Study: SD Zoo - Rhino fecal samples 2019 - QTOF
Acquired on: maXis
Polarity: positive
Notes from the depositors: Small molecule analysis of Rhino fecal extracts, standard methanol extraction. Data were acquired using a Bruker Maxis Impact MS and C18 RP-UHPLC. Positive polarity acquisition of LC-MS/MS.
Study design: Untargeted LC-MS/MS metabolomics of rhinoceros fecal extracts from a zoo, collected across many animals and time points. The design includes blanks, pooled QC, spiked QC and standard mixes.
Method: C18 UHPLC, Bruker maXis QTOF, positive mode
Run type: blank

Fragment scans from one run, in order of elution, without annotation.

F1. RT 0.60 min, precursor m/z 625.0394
#mz	RA
393.9710	3.2
413.9768	2.1
415.9726	2.1
455.9886	2.7
475.9921	3.0
477.9893	5.0
540.0055	13.8
541.0079	2.3
558.0166	4.8
622.0284	100.0
623.0314	25.1

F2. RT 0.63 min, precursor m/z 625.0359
#mz	RA
393.9703	3.0
413.9772	2.0
455.9885	2.7
475.9945	3.2
477.9891	5.2
540.0058	12.8
541.0093	2.2
558.0162	4.6
622.0285	100.0
623.0314	23.8

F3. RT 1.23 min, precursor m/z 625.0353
#mz	RA
393.9706	3.2
413.9766	2.1
455.9881	2.6
475.9936	3.0
477.9888	5.7
540.0063	14.3
541.0068	2.4
558.0164	4.2
622.0289	100.0
623.0320	24.5

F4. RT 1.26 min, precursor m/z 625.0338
#mz	RA
393.9714	3.3
455.9880	2.7
475.9951	2.8
477.9900	5.4
540.0063	13.5
541.0080	2.4
558.0175	4.6
622.0290	100.0
623.0318	24.4

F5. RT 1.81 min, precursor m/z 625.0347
#mz	RA
393.9706	3.3
413.9780	2.1
415.9727	2.3
455.9881	3.0
475.9943	3.0
477.9902	5.5
540.0063	13.6
541.0089	2.4
558.0170	4.2
622.0287	100.0
623.0321	23.3

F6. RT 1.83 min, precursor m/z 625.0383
#mz	RA
393.9702	3.2
413.9765	2.1
415.9734	2.0
455.9884	2.6
475.9948	3.1
477.9887	4.9
540.0060	13.5
541.0098	2.5
558.0178	4.2
622.0287	100.0
623.0316	24.8

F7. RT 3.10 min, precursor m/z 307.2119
#mz	RA
79.0549	4.9
118.9966	5.2
121.0132	31.1
122.0141	6.9
123.0812	3.6
137.0088	41.5
138.0071	10.4
139.0072	5.6
140.0227	4.5
145.1036	4.0
153.0030	34.6
154.0043	6.6
155.0177	35.3
156.9996	8.1
171.0139	100.0
172.0129	4.6
172.9925	4.8
173.0115	6.7
175.0084	3.5
189.0284	6.0
193.0126	3.6
223.1174	6.3
239.1148	4.6

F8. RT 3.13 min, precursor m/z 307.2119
#mz	RA
93.0685	4.6
109.0652	3.3
114.9528	3.8
118.9982	9.6
121.0130	25.5
122.0108	3.4
123.0808	6.3
137.0093	28.2
138.0070	8.5
139.0122	5.4
153.0045	44.6
154.0049	11.1
154.9995	4.2
155.0197	34.7
156.0210	4.5
156.9997	7.0
157.0206	3.9
165.0901	3.3
171.0142	100.0
172.0129	11.7
173.0102	6.2
175.0036	5.5
207.0546	3.4
207.0980	3.6
221.1069	6.8
223.1197	9.8
251.0861	3.5
305.1615	4.5

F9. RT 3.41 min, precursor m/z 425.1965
#mz	RA
123.1160	5.2
139.0754	8.2
191.9723	6.0
196.9599	8.9
200.0986	11.1
209.0795	8.3
223.0931	5.8
237.1055	7.0
253.1443	5.4
261.0760	5.2
267.1196	5.4
313.1394	6.9
331.1931	5.7
405.1727	11.4
407.1880	13.8
408.1888	12.5
410.1961	6.9
423.1815	26.0
425.1942	100.0

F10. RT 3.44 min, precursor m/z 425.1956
#mz	RA
136.0494	4.1
167.0582	6.0
178.9460	4.7
181.0815	3.8
200.1016	5.3
211.0926	3.7
217.0827	3.7
223.1043	4.1
237.1116	5.7
255.1176	3.8
267.1242	4.9
277.1434	4.0
311.1248	4.8
331.1850	4.1
405.1795	3.8
406.1718	3.6
407.1857	22.6
408.1827	5.1
409.1912	7.8
423.1837	22.9
425.1968	100.0

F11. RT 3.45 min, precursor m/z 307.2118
#mz	RA
77.0051	2.2
104.9809	2.1
118.9967	2.1
121.0140	24.0
122.0134	4.4
123.0110	3.2
137.0090	34.7
138.0073	7.0
153.0031	34.4
154.0021	2.0
154.9807	2.3
155.0196	23.8
156.0204	3.5
156.9985	2.8
157.0160	3.0
171.0144	100.0
172.0137	13.5
173.0123	5.8
189.0201	2.3
223.1184	2.7
239.1142	4.6
243.0969	2.1

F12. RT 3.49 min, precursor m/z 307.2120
#mz	RA
118.9988	3.1
121.0142	23.6
122.0143	2.5
123.0126	2.7
137.0090	38.7
138.0081	6.8
139.0062	5.8
139.0258	2.2
153.0039	35.7
154.0034	6.8
155.0186	34.2
156.0187	4.9
156.9993	3.9
171.0147	100.0
172.0155	10.2
173.0097	9.2
189.0236	2.5
221.1034	2.2
223.1195	7.2
224.1184	2.1
239.1165	3.1

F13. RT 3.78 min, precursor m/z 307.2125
#mz	RA
118.9996	2.1
121.0139	26.0
137.0090	39.4
138.0074	4.0
139.0242	2.1
153.0040	32.9
154.0036	3.6
155.0192	34.9
156.0182	5.2
156.0775	2.6
157.0127	5.0
171.0145	100.0
172.0127	11.9
173.0133	6.8
189.0244	3.2
223.1186	5.2
239.1147	4.1

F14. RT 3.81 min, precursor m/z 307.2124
#mz	RA
118.9987	4.7
121.0135	24.5
122.0120	2.9
137.0086	38.6
138.0074	4.8
139.0059	2.2
139.0214	2.1
153.0034	36.4
154.0051	3.9
155.0196	36.5
156.0167	4.0
156.9970	7.3
171.0144	100.0
172.0143	14.1
173.0126	7.3
189.0253	4.2
223.1179	6.6
239.1135	5.0

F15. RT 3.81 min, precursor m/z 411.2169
#mz	RA
109.0296	4.3
123.0389	4.4
178.9766	4.1
179.0711	3.3
180.9841	5.1
193.0804	3.6
199.0006	3.4
207.1004	4.1
209.0782	9.1
213.0816	4.1
221.1163	7.8
230.0592	3.2
233.0747	3.4
233.1530	3.3
247.0680	4.1
248.9567	4.1
255.0944	5.7
265.0790	13.6
267.0817	3.8
283.0882	12.5
287.1241	3.2
319.2203	4.3
391.1890	14.3
393.1715	3.7
393.2115	13.5
395.2188	6.5
409.2015	50.4
411.2174	100.0

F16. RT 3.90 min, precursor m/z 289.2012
#mz	RA
104.9832	3.5
118.9975	4.8
121.0137	23.9
122.0142	3.0
122.9926	3.1
137.0084	35.5
138.0081	4.3
138.9886	3.0
139.0029	3.1
139.0235	3.8
145.0222	2.0
153.0036	34.3
154.0037	3.3
155.0193	37.2
156.0182	4.8
156.9995	8.6
171.0143	100.0
172.0151	10.2
173.0112	9.5
173.9940	2.3
189.0253	3.4

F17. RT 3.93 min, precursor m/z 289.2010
#mz	RA
118.9971	6.7
121.0136	23.0
122.0158	2.3
137.0083	32.4
138.0098	4.7
138.9872	4.2
139.0055	2.9
153.0035	33.9
154.0040	4.5
155.0191	33.5
156.0205	3.0
156.9978	8.0
157.0180	2.4
171.0141	100.0
172.0138	9.0
173.0114	5.8
189.0246	2.9

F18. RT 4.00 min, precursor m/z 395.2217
#mz	RA
105.0707	4.4
120.0810	4.3
121.1021	8.0
123.0440	4.9
123.0818	6.2
129.1021	4.1
137.0540	5.4
149.0593	5.1
165.0517	5.7
171.0745	5.0
181.0884	4.9
183.0691	6.3
191.1022	4.9
207.1005	5.3
209.0783	11.4
211.0936	5.2
214.9984	7.2
232.9863	7.2
255.1007	4.9
265.0980	4.8
281.1284	5.0
285.0895	5.6
297.0992	4.9
377.2124	10.1
378.2070	6.3
379.2185	4.6
393.1942	11.1
395.2212	100.0

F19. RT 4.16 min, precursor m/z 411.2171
#mz	RA
111.0800	2.4
121.1014	2.2
123.0396	2.7
125.0234	2.1
137.0579	2.7
180.9892	3.5
186.9927	2.7
191.0677	2.4
209.0785	3.8
213.0547	2.2
215.0007	3.2
219.0693	1.9
237.1109	1.9
247.0674	4.2
255.0912	5.6
265.0771	6.3
266.0806	2.9
283.0899	15.6
285.0884	3.0
297.1477	3.0
305.2055	1.9
391.1945	5.4
392.1980	3.5
393.2071	13.5
394.2087	2.6
395.2209	7.3
409.2014	53.8
411.2164	100.0

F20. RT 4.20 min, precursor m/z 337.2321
#mz	RA
91.0545	6.3
95.0163	3.8
118.9981	5.8
137.0083	7.6
149.0967	3.2
153.0042	5.4
155.0211	2.9
165.0899	4.8
171.0143	20.2
186.9947	3.0
195.0308	9.3
196.0322	3.3
204.9220	3.1
207.0635	2.9
209.0807	6.3
211.0237	14.1
213.0395	23.9
214.0395	4.8
229.0345	20.5
230.0368	3.4
231.0501	47.0
232.0514	4.4
233.0304	5.6
247.0460	100.0
248.0465	10.4
249.1828	3.2
259.1490	3.0
335.2199	15.4

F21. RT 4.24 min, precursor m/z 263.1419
#mz	RA
106.9985	15.5
114.9979	9.6
116.0052	41.7
116.9677	15.7
118.9479	9.7
124.0031	79.1
125.0092	58.1
132.0017	13.2
132.9624	10.2
133.0077	100.0
134.0079	10.7
134.9786	12.9
136.9585	9.5
138.9868	9.4
150.9739	19.3
153.0035	9.9
154.9691	10.2
156.9983	10.6
158.0520	31.3
167.0575	24.6
168.9863	12.7
171.0129	28.0
175.0019	20.8
186.9949	21.3
200.1001	16.2
209.1063	9.8
237.0853	10.5
255.0946	18.5

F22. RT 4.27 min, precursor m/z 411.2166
#mz	RA
111.0455	1.7
123.0426	3.5
162.9796	2.8
163.0708	2.0
186.9957	2.5
197.0817	1.8
199.0043	2.0
207.0981	1.7
209.0767	2.4
214.9995	2.1
223.0956	2.4
225.0833	1.9
229.0593	3.4
233.0093	2.1
237.0841	2.8
237.1062	2.4
255.0936	2.8
265.0796	4.7
266.0857	2.1
283.0890	8.8
284.0985	1.8
391.1939	4.4
392.1989	2.3
393.2058	15.8
394.2115	4.6
395.2170	2.9
409.2015	57.0
411.2164	100.0

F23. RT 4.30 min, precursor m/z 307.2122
#mz	RA
118.9984	2.7
121.0137	24.7
122.0141	2.3
137.0083	32.4
138.0095	4.3
138.9886	3.3
139.0055	2.1
139.0239	2.5
153.0034	37.1
154.0035	3.8
155.0194	32.1
156.0198	5.1
156.9986	5.6
171.0144	100.0
172.0148	10.1
173.0122	6.1
189.0254	3.7
223.1174	4.8
239.1127	5.4

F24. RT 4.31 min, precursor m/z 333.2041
#mz	RA
95.0484	9.1
95.0852	12.7
117.0357	8.4
121.0129	21.2
121.1003	9.1
122.0121	7.5
132.9631	8.0
137.0092	47.6
138.0092	15.6
139.0034	7.4
153.0042	36.5
154.0042	17.2
155.0197	44.8
156.0195	10.9
157.0166	11.9
163.1105	8.4
171.0144	100.0
172.0141	48.5
173.0130	25.1
183.0824	8.3
221.1050	6.8
230.0471	9.9
235.1303	7.2
251.1540	7.9
255.0915	6.1
271.1122	6.3
313.2170	7.4
333.2046	39.5

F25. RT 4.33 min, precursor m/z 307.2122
#mz	RA
118.9982	3.0
121.0137	29.2
122.0139	2.8
137.0089	36.3
138.0084	5.7
138.9879	2.1
139.0245	3.2
153.0036	35.2
154.0029	4.7
155.0193	37.1
156.0197	4.0
156.9987	5.9
171.0145	100.0
172.0143	10.7
173.0110	8.4
189.0248	3.0
223.1191	4.0
239.1122	3.5

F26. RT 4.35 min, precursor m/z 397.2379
#mz	RA
77.0065	5.6
97.0668	3.6
119.0870	4.2
121.0654	5.4
123.0431	9.4
133.9712	3.5
137.0589	10.0
145.1077	4.4
155.1057	3.8
163.0717	3.7
164.0781	4.7
165.0521	3.9
179.0712	5.1
179.1073	6.1
181.0827	4.7
193.0817	4.0
207.0986	5.4
209.0797	12.5
211.0668	4.1
211.0917	4.2
217.1154	3.6
225.1045	3.7
267.1246	4.9
377.2102	9.8
379.2236	13.5
380.2256	6.5
395.2221	100.0
397.2358	98.8

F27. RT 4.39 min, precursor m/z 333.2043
#mz	RA
111.0468	5.1
121.0136	21.1
122.0143	17.1
123.0798	6.1
137.0085	28.2
138.0100	13.6
139.0061	12.2
141.0732	4.7
153.0031	38.2
154.0032	7.1
155.0181	28.8
156.0182	10.8
157.0166	14.1
158.9944	5.8
167.0513	5.4
171.0141	100.0
172.0141	34.9
173.0121	18.8
175.0260	7.4
180.0612	4.4
183.0494	5.4
223.1199	5.8
230.0463	6.5
239.1138	11.4
240.1171	4.4
251.1474	7.3
287.1541	5.3
333.2028	36.4

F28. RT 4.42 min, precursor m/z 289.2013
#mz	RA
118.9979	5.3
121.0134	25.1
122.0135	2.4
122.9924	2.7
137.0086	35.7
138.0092	3.8
138.9882	2.6
139.0055	2.9
153.0032	34.7
154.0044	4.5
155.0190	35.9
156.0191	4.5
156.9986	10.2
171.0140	100.0
172.0150	9.9
173.0118	6.8
189.0249	2.5

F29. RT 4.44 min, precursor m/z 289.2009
#mz	RA
118.9977	5.0
121.0138	24.4
122.0141	2.1
122.9925	2.2
137.0086	38.8
138.0089	3.6
138.9876	3.0
139.0064	2.6
139.0240	2.9
153.0034	33.9
154.0041	3.7
155.0190	36.3
156.0195	4.6
156.9985	11.1
171.0141	100.0
172.0145	10.7
173.0121	6.8
189.0248	3.0

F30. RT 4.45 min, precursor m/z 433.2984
#mz	RA
164.9848	11.7
179.0022	26.5
179.9993	8.2
180.9806	31.5
194.9969	37.8
196.9766	10.8
197.0124	63.3
198.0112	11.8
198.9917	24.7
210.9917	23.6
211.9912	11.6
213.0057	56.0
214.0045	11.8
214.9857	62.6
215.9867	10.2
216.9937	10.1
229.0023	100.0
230.0034	12.1
231.0152	17.4
232.9960	30.8
234.9951	8.4
247.0128	58.0
249.0045	11.0
249.0794	8.8
267.0907	24.3
281.1043	10.8
283.0879	9.9
433.2953	18.5

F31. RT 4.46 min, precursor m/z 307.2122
#mz	RA
118.9980	3.0
121.0137	23.7
122.0148	2.6
137.0085	33.5
138.0083	4.0
139.0048	2.2
139.0239	3.4
153.0035	35.6
154.0037	2.9
155.0191	33.8
156.0192	3.1
156.9987	6.4
171.0142	100.0
172.0144	12.1
173.0115	7.6
189.0247	3.6
223.1181	5.1
239.1134	3.9

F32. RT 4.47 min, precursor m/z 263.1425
#mz	RA
100.9362	13.3
107.0007	15.5
114.9985	11.8
116.0050	77.1
116.9678	22.8
117.0067	14.0
124.0032	100.0
125.0099	80.7
126.0060	7.9
132.9629	8.9
133.0081	97.9
133.9997	14.4
134.9809	12.9
149.0485	9.8
150.9733	19.3
152.9895	13.1
154.9671	8.4
155.0181	11.7
156.9958	15.5
158.0524	44.0
167.0578	17.9
168.9852	26.1
171.0087	40.4
173.0054	9.0
175.0008	27.3
186.9945	26.1
200.1001	24.8
237.0847	9.8

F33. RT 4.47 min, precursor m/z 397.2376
#mz	RA
121.0633	2.9
123.0424	5.9
137.0601	3.2
143.0548	4.3
157.0191	3.2
168.9800	3.3
193.0390	4.3
197.0756	3.0
207.0980	3.2
209.0769	3.5
211.0894	3.7
223.0939	5.1
231.1001	2.9
237.1076	4.8
251.1287	4.1
255.0936	9.1
267.1207	3.8
325.1699	3.2
337.1383	3.1
377.2083	7.5
378.2155	5.7
379.2293	12.6
379.3172	3.3
380.2285	5.7
381.2454	3.5
395.1695	3.8
395.2232	95.4
397.2364	100.0

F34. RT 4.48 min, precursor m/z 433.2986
#mz	RA
139.0065	8.6
164.9877	17.8
179.0010	43.3
180.9802	28.9
194.9968	37.9
196.9762	19.6
197.0116	67.8
198.9907	46.8
199.9885	7.0
210.9910	27.9
213.0062	71.4
214.0054	12.6
214.9877	57.0
215.0193	12.7
215.9850	7.6
216.9997	15.4
229.0022	100.0
230.0017	17.2
230.9788	7.7
231.0111	16.3
232.9972	39.0
247.0126	67.8
248.0125	15.4
248.9953	9.4
260.9531	8.4
267.0920	17.0
281.1052	12.0
433.2976	20.4

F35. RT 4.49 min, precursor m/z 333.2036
#mz	RA
95.0859	4.6
121.0137	13.9
122.0131	7.7
123.0130	10.4
137.0089	23.7
138.0105	14.2
139.0072	4.7
141.0208	4.6
153.0030	28.0
154.0036	9.9
155.0177	19.1
156.0191	20.6
156.9981	4.2
157.0142	7.1
163.1134	4.8
167.0564	4.0
170.9817	3.9
171.0144	100.0
172.0139	43.7
172.0960	3.6
173.0099	29.0
189.0223	3.9
224.1205	4.0
230.0472	8.9
231.0503	3.5
239.1211	5.3
240.1103	4.5
333.2023	21.3

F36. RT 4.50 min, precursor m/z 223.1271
#mz	RA
79.0564	22.0
114.9514	26.7
116.0034	23.3
122.9950	16.4
123.0832	19.7
124.0033	29.1
125.0094	81.2
132.9625	58.8
133.0103	62.0
134.9778	18.8
137.0095	19.4
150.9712	19.5
153.0027	25.4
154.9697	18.0
164.9801	15.8
168.9862	20.5
169.0336	25.4
169.0985	17.9
171.0157	28.6
186.9947	61.3
190.9996	100.0
192.0010	26.1
201.0421	15.8
207.0290	36.6
209.0119	84.4
210.0117	16.9
211.0084	17.9
217.0745	21.8

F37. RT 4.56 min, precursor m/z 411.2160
#mz	RA
97.0664	7.6
105.0714	6.0
123.0417	6.0
123.0821	8.3
125.0235	6.7
153.0538	7.1
179.0699	8.2
179.1034	6.7
181.0877	4.8
193.0423	5.3
195.1082	5.4
209.0777	26.7
223.0956	20.8
247.0643	5.0
251.1129	5.4
255.0916	6.7
259.1035	5.7
265.1790	5.1
283.1201	6.2
284.0840	5.3
291.1557	5.1
295.1518	7.4
349.1986	5.0
391.1911	14.6
393.2094	25.8
395.2227	7.2
409.2009	91.0
411.2159	100.0

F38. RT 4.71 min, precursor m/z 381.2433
#mz	RA
95.0842	6.5
105.0724	5.8
123.0419	17.4
123.0807	10.0
125.0200	11.3
129.0731	5.5
137.0571	5.4
161.0920	5.1
163.0731	7.8
179.0680	14.9
192.0756	5.7
193.0828	6.2
195.0634	5.2
207.1028	5.1
209.0781	10.7
221.1098	5.2
223.0961	6.7
237.0817	5.4
245.1068	6.8
249.1387	6.5
269.1923	6.0
307.1535	6.3
321.1660	6.7
333.1747	5.1
364.2655	5.8
365.2441	5.7
379.1772	5.7
381.2419	100.0

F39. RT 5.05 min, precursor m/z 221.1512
#mz	RA
73.0470	4.0
91.0547	7.8
132.9639	4.2
133.0141	4.8
133.1015	3.2
137.0114	3.6
143.0003	3.6
151.0275	7.7
155.0209	5.2
162.9712	3.4
163.0586	3.2
168.9862	5.4
169.0346	21.4
171.0147	7.0
186.9929	5.7
189.0243	4.8
191.0012	69.7
192.0047	6.9
196.9718	10.1
207.0315	49.2
208.0330	10.3
209.0125	100.0
210.0148	6.8
214.9875	5.8

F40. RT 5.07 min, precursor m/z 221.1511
#mz	RA
91.0569	4.8
95.0864	7.4
105.0701	3.7
114.9522	3.4
151.0255	13.2
166.9843	3.6
169.0335	12.0
172.0158	4.5
186.9932	7.5
191.0016	53.2
192.0037	5.9
194.9958	3.9
196.9787	4.5
197.9718	3.5
207.0327	51.9
208.0369	8.6
209.0122	100.0
210.0134	9.6
213.0064	4.2

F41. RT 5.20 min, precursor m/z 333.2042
#mz	RA
79.0553	6.6
93.0719	7.7
95.0154	5.7
97.0660	6.3
105.0697	5.3
117.0702	9.2
119.0866	5.7
121.1001	8.5
123.0809	14.0
159.0856	7.2
171.0168	10.6
213.0474	7.5
277.1411	6.6
278.1819	8.7
295.2136	6.8
313.2190	8.7
314.2193	8.7
331.1819	8.3
333.2047	100.0

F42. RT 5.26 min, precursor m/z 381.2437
#mz	RA
93.0692	3.1
95.0152	3.2
95.0829	2.9
97.0648	3.1
109.0642	3.1
121.0599	4.0
121.1007	3.0
123.0414	6.1
123.0811	5.1
149.0573	2.8
179.0681	4.9
181.0858	2.8
186.9927	3.2
191.1028	3.2
207.0974	3.0
209.0747	3.4
223.0988	3.2
237.1063	2.9
239.0889	3.3
263.1613	3.7
291.1931	4.6
293.1702	4.0
323.1497	3.6
363.2321	6.6
365.2453	7.8
379.2076	4.3
379.2403	4.0
381.2442	100.0

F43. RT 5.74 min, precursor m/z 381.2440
#mz	RA
95.0192	2.7
109.1007	1.5
119.0879	1.7
121.0638	2.6
123.0407	2.6
123.0809	5.1
137.0561	1.8
137.0940	1.7
139.0349	1.5
139.0762	1.5
149.0957	2.0
161.0959	1.4
179.0691	4.3
181.0837	2.4
209.0743	2.4
235.1291	2.4
237.1082	1.6
237.1265	1.9
251.1259	1.7
281.1065	1.5
291.1560	1.8
303.1459	1.7
308.1539	1.6
363.2339	5.2
364.2367	4.3
365.2488	5.4
379.2250	5.2
381.2425	100.0

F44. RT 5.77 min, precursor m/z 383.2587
#mz	RA
77.0059	3.3
107.0872	4.9
121.0621	11.8
123.0421	4.4
123.0809	7.9
135.0850	2.4
136.0829	2.2
137.0574	6.8
147.1126	2.1
163.0719	2.2
165.0512	2.3
169.0202	2.3
175.0290	2.2
179.0680	2.2
181.0851	2.3
193.0843	2.6
237.1111	7.0
251.0990	2.0
255.1192	5.2
267.0836	2.2
293.1695	2.0
325.1619	2.2
363.2298	3.3
364.2586	2.2
365.2471	7.7
381.2431	100.0
383.2580	91.6

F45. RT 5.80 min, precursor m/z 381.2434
#mz	RA
77.0069	2.6
81.0705	2.5
95.0869	1.6
97.0658	1.8
121.0620	3.5
121.1048	1.9
123.0419	4.1
123.0805	4.2
129.0363	2.3
131.0021	1.9
135.0788	2.9
137.0586	2.8
137.0957	1.8
147.1168	2.9
167.1257	1.5
179.0683	1.8
191.1090	1.6
193.0801	1.9
197.0776	2.2
201.0418	1.6
209.0820	1.9
363.2364	4.2
364.2398	3.2
365.2487	2.3
366.2479	2.4
379.1802	2.1
379.2299	3.5
381.2439	100.0

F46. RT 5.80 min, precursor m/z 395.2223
#mz	RA
123.0424	5.2
123.0802	5.1
135.0815	4.1
139.1135	6.0
145.0436	8.8
149.0966	4.6
153.0509	6.5
153.0949	4.3
163.0724	10.1
175.0282	3.9
189.0411	4.0
205.0791	6.3
209.0795	10.6
237.0733	4.0
237.1046	5.6
307.1542	4.4
319.3094	5.0
335.2195	4.0
362.2554	4.9
377.2060	7.1
378.2276	4.9
379.2264	10.8
379.3131	36.5
380.3232	6.6
393.1908	4.9
395.2209	100.0

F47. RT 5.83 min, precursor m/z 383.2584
#mz	RA
97.0656	4.7
107.0827	2.8
119.0876	2.7
121.0612	9.6
121.1030	4.3
122.0654	2.7
123.0413	10.8
123.0822	2.8
137.0563	8.0
137.0965	5.2
139.0726	5.1
157.0182	2.9
179.0667	5.2
181.0867	2.6
183.0612	3.2
193.0804	2.5
209.0825	4.9
223.0918	3.6
251.1236	3.4
255.1235	2.8
303.1852	2.7
363.2334	9.6
364.2649	3.1
365.2556	4.8
366.2500	2.8
381.1894	3.3
381.2443	100.0
383.2574	96.7

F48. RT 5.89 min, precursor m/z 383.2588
#mz	RA
77.0045	2.1
95.0159	1.9
95.0496	1.6
121.0633	6.3
123.0407	3.8
123.0832	3.1
137.0951	2.3
157.0160	2.0
179.0685	2.4
179.1018	2.6
181.0831	2.8
195.1008	2.5
197.0792	2.0
209.0770	4.3
237.1093	2.9
239.0895	1.8
253.1045	2.2
255.1224	2.0
295.1503	1.7
323.2437	1.6
363.2325	4.1
365.2505	2.9
366.2425	2.2
366.2906	1.7
381.2448	78.9
383.2580	100.0

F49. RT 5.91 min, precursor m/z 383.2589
#mz	RA
121.0638	5.8
123.0422	2.3
123.0771	2.3
125.0197	1.4
125.0588	1.9
139.1138	1.7
143.0522	1.9
149.1349	1.9
151.0728	1.5
161.1328	1.4
171.0236	1.7
179.0705	1.5
179.1074	2.0
193.0807	1.6
209.0791	2.2
253.1034	1.4
255.1208	2.6
267.1190	2.3
363.2312	3.4
364.2338	2.8
365.2486	4.3
381.2437	65.8
383.2589	100.0

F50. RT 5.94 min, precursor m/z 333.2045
#mz	RA
79.0005	4.8
97.0653	6.0
105.0719	4.8
107.0853	10.1
113.0618	7.2
123.0847	4.8
123.1181	6.2
137.0082	4.9
145.0274	5.1
149.0607	6.5
171.0170	7.3
183.1155	5.2
186.9893	4.7
225.0492	5.7
333.2038	100.0

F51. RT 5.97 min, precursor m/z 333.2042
#mz	RA
95.0147	5.7
95.0550	4.8
96.9965	6.1
121.1012	7.1
135.0820	5.6
147.1147	8.8
163.0312	5.7
165.0473	4.9
193.0413	5.0
203.1048	5.2
207.0593	5.7
277.1362	5.3
333.2037	100.0
